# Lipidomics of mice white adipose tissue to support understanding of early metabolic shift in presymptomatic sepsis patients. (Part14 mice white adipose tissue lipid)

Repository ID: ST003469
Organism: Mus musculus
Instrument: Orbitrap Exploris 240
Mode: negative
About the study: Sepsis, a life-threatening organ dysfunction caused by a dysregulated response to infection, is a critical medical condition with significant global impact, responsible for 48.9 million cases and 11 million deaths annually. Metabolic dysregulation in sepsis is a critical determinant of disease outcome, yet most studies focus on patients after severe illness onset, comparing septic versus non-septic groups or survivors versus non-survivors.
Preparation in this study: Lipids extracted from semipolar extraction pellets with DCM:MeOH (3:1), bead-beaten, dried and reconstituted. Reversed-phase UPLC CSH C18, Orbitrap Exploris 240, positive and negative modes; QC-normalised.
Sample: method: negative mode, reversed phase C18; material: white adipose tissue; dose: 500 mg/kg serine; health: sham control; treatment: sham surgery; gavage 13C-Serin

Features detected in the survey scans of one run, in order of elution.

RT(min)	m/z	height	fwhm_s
7.63	759.190	1.5e5	7
7.63	1130.464	1.4e5	11
7.64	871.184	3.6e5	7
7.64	757.190	2.3e5	7
7.64	659.486	1.8e5	8
7.64	855.525	1.6e5	12
7.65	903.113	7.8e5	7
7.65	836.541	7.3e5	9
7.65	793.168	4.4e5	7
7.65	892.084	4.2e5	7
7.65	1001.508	2.5e5	13
7.65	445.085	1.7e5	8
7.65	906.111	1.6e5	7
7.67	820.188	2.4e5	6
7.68	658.330	2.8e5	7
7.69	648.302	5.5e5	7
7.70	638.273	3.0e5	7
7.70	217.866	2.8e5	38
7.70	642.269	1.4e5	8
7.71	705.515	1.5e5	8
7.71	231.918	1.5e5	21
7.72	872.572	2.3e5	6
7.73	256.955	6.2e5	81
7.73	492.109	1.5e5	19
7.74	219.845	6.5e5	21
7.74	221.842	4.5e5	22
7.74	205.840	3.4e5	21
7.74	229.921	2.3e5	23
7.74	261.892	2.2e5	20
7.74	504.135	1.7e5	21
7.74	209.834	1.3e5	19
7.75	776.484	1.5e5	7
7.78	761.582	2.3e5	9
7.79	762.577	1.9e5	9
7.80	210.950	7.3e5	81
7.80	493.242	3.7e5	80
7.80	622.505	1.7e5	7
7.81	843.167	1.9e5	7
7.81	862.092	1.6e5	7
7.82	734.537	6.1e5	9
